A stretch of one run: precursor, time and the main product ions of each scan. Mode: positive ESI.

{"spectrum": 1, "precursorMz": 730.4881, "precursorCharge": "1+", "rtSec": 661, "data": [[74.0970,999],[183.1622,925],[185.1591,176],[147.1857,128],[292.2282,55],[401.2973,28],[294.2244,25],[403.2888,24]]}

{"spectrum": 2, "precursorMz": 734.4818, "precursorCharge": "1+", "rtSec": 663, "data": [[74.0970,999],[185.1594,534],[183.1623,506],[216.9985,147],[147.1855,141],[294.2252,40],[303.3353,38],[216.9734,38],[184.1650,30],[57.0706,26],[405.2891,23],[75.1001,23],[403.2924,23]]}

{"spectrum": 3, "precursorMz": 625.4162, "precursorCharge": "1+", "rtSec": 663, "data": [[74.0970,999],[185.1591,291],[183.1624,253],[147.1857,74],[75.1006,37],[303.3454,33],[186.8140,23],[160.9279,22],[99.8838,20]]}

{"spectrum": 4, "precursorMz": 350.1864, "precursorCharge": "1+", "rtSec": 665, "data": [[74.0970,999],[132.0552,680],[96.0789,186],[80.9484,84],[303.3348,82],[240.2829,44],[227.9318,34],[93.0903,33]]}

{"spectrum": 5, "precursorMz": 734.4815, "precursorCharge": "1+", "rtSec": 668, "data": [[74.0970,999],[183.1623,539],[185.1593,489],[216.9919,188],[147.1856,117],[294.2263,51],[303.3189,30],[405.2905,29],[564.7966,23],[667.9695,22],[85.0760,20]]}

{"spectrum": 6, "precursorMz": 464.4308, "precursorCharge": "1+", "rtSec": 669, "data": [[74.0970,999],[216.9736,194],[57.0706,103],[303.3334,62],[216.9998,40],[192.9174,25],[121.0376,23],[244.7242,22]]}

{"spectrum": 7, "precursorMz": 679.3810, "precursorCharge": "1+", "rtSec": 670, "data": [[74.0970,999],[132.0551,385],[142.1588,127],[183.1618,84],[134.0523,81],[220.0394,80],[205.1437,60],[352.1832,34],[241.1207,33],[143.1624,24],[350.1857,24],[243.1187,24],[96.0786,23],[283.8029,23],[57.0705,22],[349.1820,20]]}

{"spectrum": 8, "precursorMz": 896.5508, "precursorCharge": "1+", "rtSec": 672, "data": [[74.0970,999],[183.1625,602],[185.1593,331],[219.0863,168],[219.0607,99],[403.2920,90],[405.2881,78],[294.2233,76],[147.1855,71],[255.9119,43]]}

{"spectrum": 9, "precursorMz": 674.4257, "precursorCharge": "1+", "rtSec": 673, "data": [[74.0970,999],[183.1621,693],[218.1216,241],[185.1594,175],[147.1855,125],[303.3443,52],[222.7579,49],[412.9114,46],[306.1855,45],[381.8155,43],[654.7488,42],[58.9137,39]]}

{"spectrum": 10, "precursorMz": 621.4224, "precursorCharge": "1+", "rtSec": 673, "data": [[74.0970,999],[183.1622,457],[185.1591,115],[147.1857,96],[217.2237,36]]}

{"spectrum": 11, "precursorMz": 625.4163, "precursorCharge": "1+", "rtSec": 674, "data": [[74.0970,999],[185.1592,380],[183.1624,293],[147.1856,113],[303.3366,43],[294.2249,32],[75.1001,28],[94.9200,22],[244.0438,20]]}

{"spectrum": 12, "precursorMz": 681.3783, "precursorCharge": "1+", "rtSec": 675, "data": [[74.0971,999],[132.0552,498],[134.0521,198],[303.3418,123],[183.1619,90],[241.1214,88],[205.1444,79],[352.1840,65],[172.9885,52],[172.9159,46],[79.9589,39],[53.9184,39]]}

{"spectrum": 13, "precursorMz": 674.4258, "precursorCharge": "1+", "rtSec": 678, "data": [[74.0970,999],[183.1620,642],[219.0470,235],[185.1595,199],[147.1857,121],[203.0852,64],[445.7881,56],[89.0741,55],[101.0143,51],[254.2801,51],[118.8731,49],[89.1083,45],[69.9118,43]]}

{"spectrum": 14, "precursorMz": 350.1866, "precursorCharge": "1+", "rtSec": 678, "data": [[74.0970,999],[132.0552,659],[96.0788,179],[80.9482,176],[303.3191,57],[254.8355,43],[53.9495,38],[83.8991,37]]}

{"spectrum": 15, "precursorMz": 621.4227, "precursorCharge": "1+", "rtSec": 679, "data": [[74.0970,999],[183.1622,515],[185.1589,112],[147.1857,109]]}

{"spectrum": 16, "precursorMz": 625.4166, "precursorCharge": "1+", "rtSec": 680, "data": [[74.0970,999],[185.1589,305],[183.1626,234],[303.3356,80],[147.1861,70],[94.8556,48],[427.3042,44],[515.0131,42],[582.2358,39],[162.9468,38],[183.1784,38]]}

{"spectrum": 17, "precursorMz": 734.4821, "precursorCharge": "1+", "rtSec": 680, "data": [[74.0970,999],[183.1624,462],[185.1595,390],[218.0628,154],[147.1857,99],[303.3280,49],[57.0707,43],[75.1002,34],[294.2246,32],[287.9261,23],[272.1567,23]]}

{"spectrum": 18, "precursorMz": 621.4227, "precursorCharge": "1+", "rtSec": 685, "data": [[74.0970,999],[183.1624,549],[218.0028,352],[147.1855,147],[185.1594,102],[303.3285,91],[269.8495,55],[79.8983,53],[107.1070,49],[100.9795,49],[111.0971,48]]}

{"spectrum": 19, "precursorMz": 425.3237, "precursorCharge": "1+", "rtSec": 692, "data": [[425.3235,999],[357.1480,278],[74.0970,73],[214.2210,50],[63.9750,50]]}

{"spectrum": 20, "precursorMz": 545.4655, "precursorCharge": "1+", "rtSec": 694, "data": [[545.4680,999],[513.4360,106],[74.0969,89],[303.3221,78],[104.1343,41],[55.9093,41],[64.8923,40]]}

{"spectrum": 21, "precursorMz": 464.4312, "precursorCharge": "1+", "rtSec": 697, "data": [[74.0970,999],[219.8031,246],[57.0706,124],[357.1457,93],[383.2017,69],[303.3289,66],[96.9928,64],[119.0638,60]]}

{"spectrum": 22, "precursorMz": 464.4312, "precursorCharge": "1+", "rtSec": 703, "data": [[74.0971,999],[303.3302,118],[57.0708,64],[80.1132,63],[316.0551,62],[332.2327,59],[134.0092,54],[53.8972,54]]}

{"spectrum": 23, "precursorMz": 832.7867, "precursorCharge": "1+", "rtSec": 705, "data": [[214.1800,999],[182.1537,515],[74.0970,151],[446.3983,94],[303.3403,55],[214.1567,51],[478.4249,32],[193.8697,30],[233.9322,25],[171.9889,25],[81.0704,24]]}

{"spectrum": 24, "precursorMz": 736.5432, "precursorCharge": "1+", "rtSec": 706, "data": [[74.0970,999],[218.0906,175],[57.0707,135],[495.2629,96],[439.2013,58],[551.3254,54],[607.3876,45],[389.8773,26],[374.6620,26],[502.5790,25],[513.7528,24],[59.9256,22],[113.0325,22]]}

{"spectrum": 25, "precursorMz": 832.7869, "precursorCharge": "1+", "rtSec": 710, "data": [[214.1802,999],[182.1543,488],[74.0970,135],[446.3974,81],[303.3229,43],[478.4249,40],[178.1050,30],[315.0517,30],[69.0709,28]]}

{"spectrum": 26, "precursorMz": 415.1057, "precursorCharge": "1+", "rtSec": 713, "data": [[357.1465,999],[80.9483,177],[303.3338,151],[82.9449,67],[240.9669,63],[124.1176,61],[94.0564,57],[54.0505,55]]}

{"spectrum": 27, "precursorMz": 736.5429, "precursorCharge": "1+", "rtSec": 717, "data": [[74.0970,999],[57.0706,134],[495.2658,102],[439.2054,71],[383.1403,50],[219.9680,49],[551.3262,46],[607.3877,32]]}

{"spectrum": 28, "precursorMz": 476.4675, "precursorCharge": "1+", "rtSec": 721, "data": [[74.0970,999],[217.2073,167],[57.0706,114],[90.9768,26],[303.3166,24],[373.2133,23],[148.8447,21]]}

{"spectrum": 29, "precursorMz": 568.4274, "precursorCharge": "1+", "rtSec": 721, "data": [[74.0970,999],[303.3291,108],[57.0706,73],[80.9484,58],[57.0569,48]]}

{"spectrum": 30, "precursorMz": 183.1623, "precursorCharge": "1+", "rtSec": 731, "data": [[74.0970,999],[113.9638,213],[57.0707,106],[72.9377,88],[131.9740,80],[141.9586,51],[159.9692,49],[126.1662,44]]}

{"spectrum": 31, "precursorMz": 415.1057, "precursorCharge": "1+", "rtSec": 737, "data": [[357.1473,999],[217.1750,290],[80.9484,211],[82.9455,100],[303.3463,52],[90.9773,49],[303.3121,48],[116.8866,47]]}

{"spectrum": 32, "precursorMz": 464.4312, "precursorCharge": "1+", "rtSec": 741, "data": [[74.0970,999],[357.1489,217],[217.8244,177],[217.8515,168],[371.1491,53],[57.0705,49],[219.2345,44],[357.1962,43],[76.9841,42]]}

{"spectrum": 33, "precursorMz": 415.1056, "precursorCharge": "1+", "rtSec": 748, "data": [[357.1469,999],[80.9483,249],[82.9452,101],[303.3371,74]]}

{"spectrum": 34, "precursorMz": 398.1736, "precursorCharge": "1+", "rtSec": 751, "data": [[357.1470,999],[217.0487,423],[303.3188,105],[217.0236,87],[107.0277,57],[193.8478,57],[311.9931,52]]}

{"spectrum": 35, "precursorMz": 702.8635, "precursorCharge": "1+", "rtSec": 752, "data": [[226.9513,999],[90.9770,685],[158.9638,644],[217.8474,376],[279.0420,63],[265.9640,57],[192.0102,57],[91.0158,56],[89.0600,56],[58.0482,53]]}

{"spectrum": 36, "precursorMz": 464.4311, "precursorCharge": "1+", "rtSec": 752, "data": [[74.0970,999],[357.1471,241],[222.1124,120],[57.0707,118],[222.0896,101],[334.3695,50],[116.1544,46]]}

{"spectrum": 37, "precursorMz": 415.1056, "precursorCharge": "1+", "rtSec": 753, "data": [[357.1471,999],[80.9483,247],[82.9453,92],[357.0967,70],[398.1730,54],[90.9774,50],[387.3770,50],[202.1185,41],[98.9357,38],[171.9001,38]]}

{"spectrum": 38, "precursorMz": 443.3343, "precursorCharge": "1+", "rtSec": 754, "data": [[443.3345,999],[218.0287,156],[218.0030,131],[345.2977,45],[334.2908,44],[162.8290,41],[137.1134,39]]}

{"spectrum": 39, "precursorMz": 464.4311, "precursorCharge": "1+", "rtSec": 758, "data": [[74.0970,999],[357.1470,302],[303.3332,155],[57.0707,79],[319.1246,58],[52.0590,58],[198.9091,54],[70.9243,49]]}

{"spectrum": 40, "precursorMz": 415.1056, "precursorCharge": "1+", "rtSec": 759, "data": [[357.1470,999],[80.9485,245],[82.9453,109],[357.0967,48],[218.9207,43],[126.0458,41],[303.3258,40],[204.0383,33]]}

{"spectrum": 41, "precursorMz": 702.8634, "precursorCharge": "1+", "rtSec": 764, "data": [[226.9512,999],[90.9770,636],[158.9642,550],[216.9949,333],[216.9696,104],[129.9873,95],[303.3387,79],[177.8913,61],[362.9258,53],[449.6556,43]]}

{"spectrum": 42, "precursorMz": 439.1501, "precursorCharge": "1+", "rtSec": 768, "data": [[371.1627,999],[303.3460,110],[303.3096,104],[89.0605,61],[156.2047,60]]}

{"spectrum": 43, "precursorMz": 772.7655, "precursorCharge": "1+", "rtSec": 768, "data": [[156.1747,999],[210.1855,289],[74.0972,155],[153.1381,124],[227.2100,66],[57.0705,46],[83.0855,32],[97.1015,30],[348.7104,28]]}

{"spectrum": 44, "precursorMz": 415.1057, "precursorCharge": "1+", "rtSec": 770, "data": [[357.1472,999],[80.9485,215],[82.9452,113],[303.3211,65],[90.9770,65],[303.3553,48],[357.0966,47],[62.0481,35]]}

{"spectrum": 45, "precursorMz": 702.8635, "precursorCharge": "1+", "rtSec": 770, "data": [[226.9514,999],[90.9772,699],[158.9641,574],[220.8184,137],[129.9873,94],[371.1638,59],[130.1022,50],[136.0197,48],[532.8085,46],[430.9568,44]]}

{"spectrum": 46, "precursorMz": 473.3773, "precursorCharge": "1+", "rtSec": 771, "data": [[74.0970,999],[357.1467,312],[80.9481,142],[303.3222,113],[395.9008,69],[249.9366,61],[237.0835,58],[63.9974,53]]}

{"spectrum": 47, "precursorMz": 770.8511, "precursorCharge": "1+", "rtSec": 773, "data": [[226.9513,999],[90.9771,625],[158.9640,617],[362.9280,147],[303.3380,120],[337.9048,68],[246.2925,67],[555.9391,66],[577.6631,65],[371.1604,65],[119.8405,57],[431.1381,55]]}

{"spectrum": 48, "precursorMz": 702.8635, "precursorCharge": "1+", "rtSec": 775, "data": [[226.9515,999],[90.9771,660],[158.9642,529],[218.2785,77],[303.3317,65],[371.1631,63],[362.9277,57],[89.0600,40],[147.8551,38],[254.9833,38],[190.7746,37],[78.0769,35],[100.0610,33]]}

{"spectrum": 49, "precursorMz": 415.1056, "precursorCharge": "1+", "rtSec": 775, "data": [[357.1467,999],[80.9485,257],[82.9453,133],[398.1660,41],[88.8879,38],[235.2051,38],[89.9215,35]]}

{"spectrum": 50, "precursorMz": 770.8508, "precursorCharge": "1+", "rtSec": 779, "data": [[226.9516,999],[158.9640,646],[90.9771,516],[303.3402,121],[362.9244,107],[74.0968,70],[129.9883,59],[719.5012,57],[378.9322,55],[371.1618,52],[104.8947,47]]}

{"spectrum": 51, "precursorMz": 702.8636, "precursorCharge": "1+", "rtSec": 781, "data": [[226.9515,999],[90.9771,606],[158.9642,487],[222.1099,92],[362.9263,58],[371.1606,52],[226.9276,49],[449.4603,33],[580.1616,32],[129.9870,29],[107.0128,29]]}

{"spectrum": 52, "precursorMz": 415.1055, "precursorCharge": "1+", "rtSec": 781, "data": [[357.1469,999],[80.9481,211],[82.9452,131],[357.1028,75],[344.9748,64],[365.1408,47],[91.0579,47],[173.0897,46],[271.3089,45],[245.9541,44]]}

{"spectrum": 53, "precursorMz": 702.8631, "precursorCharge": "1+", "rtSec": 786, "data": [[226.9514,999],[90.9771,683],[158.9643,567],[362.9306,55],[303.3322,54],[294.9398,53],[371.1627,51],[246.9471,47],[129.9871,37],[439.7739,37],[499.2647,33],[384.2526,33]]}

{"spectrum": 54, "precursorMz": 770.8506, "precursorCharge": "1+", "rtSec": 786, "data": [[226.9516,999],[90.9772,571],[158.9641,564],[362.9239,105],[371.1604,52],[648.3440,46],[137.9096,42],[128.9417,41]]}

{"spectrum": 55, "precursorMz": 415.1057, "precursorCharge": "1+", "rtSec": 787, "data": [[91.0579,999],[344.9761,885],[357.1470,665],[73.0475,568],[80.9485,193],[82.9452,136],[114.0735,112],[303.3186,78],[326.9647,53],[367.9902,49],[90.9769,39],[74.0271,37],[411.5063,35],[102.9694,33],[58.0012,31]]}

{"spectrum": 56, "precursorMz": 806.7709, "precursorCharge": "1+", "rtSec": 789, "data": [[186.1489,999],[154.1226,498],[74.0970,117],[267.8468,50],[572.6281,44],[141.1601,43],[59.9252,38]]}

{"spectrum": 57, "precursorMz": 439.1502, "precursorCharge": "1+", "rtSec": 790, "data": [[371.1626,999],[217.0602,184],[217.0336,101],[303.3326,61],[371.1090,56],[412.1931,36],[89.0604,33],[129.0295,28]]}

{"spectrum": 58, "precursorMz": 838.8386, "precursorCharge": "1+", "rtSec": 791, "data": [[226.9510,999],[158.9640,583],[90.9772,564],[303.3332,157],[362.9241,143],[372.6533,55],[314.2498,51]]}

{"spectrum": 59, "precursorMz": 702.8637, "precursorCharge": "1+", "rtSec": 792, "data": [[226.9516,999],[90.9772,749],[158.9642,677],[371.1624,71],[303.3420,61],[362.9254,52],[226.9769,48],[129.9882,46],[158.8618,35],[51.0577,31]]}

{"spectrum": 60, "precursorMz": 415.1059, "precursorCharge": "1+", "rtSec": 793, "data": [[357.1465,999],[217.0528,517],[80.9486,206],[82.9454,157],[90.9769,137],[303.3254,120],[91.0580,83],[113.0760,68]]}

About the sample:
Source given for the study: environmental samples
Mass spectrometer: Q Exactive
Preparation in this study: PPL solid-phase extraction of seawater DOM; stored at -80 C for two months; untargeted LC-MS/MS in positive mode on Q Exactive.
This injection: setting: CTD cast seawater; method: LC-MS/MS positive mode, Q Exactive; material: seawater dissolved organic matter (PPL extract)
Title: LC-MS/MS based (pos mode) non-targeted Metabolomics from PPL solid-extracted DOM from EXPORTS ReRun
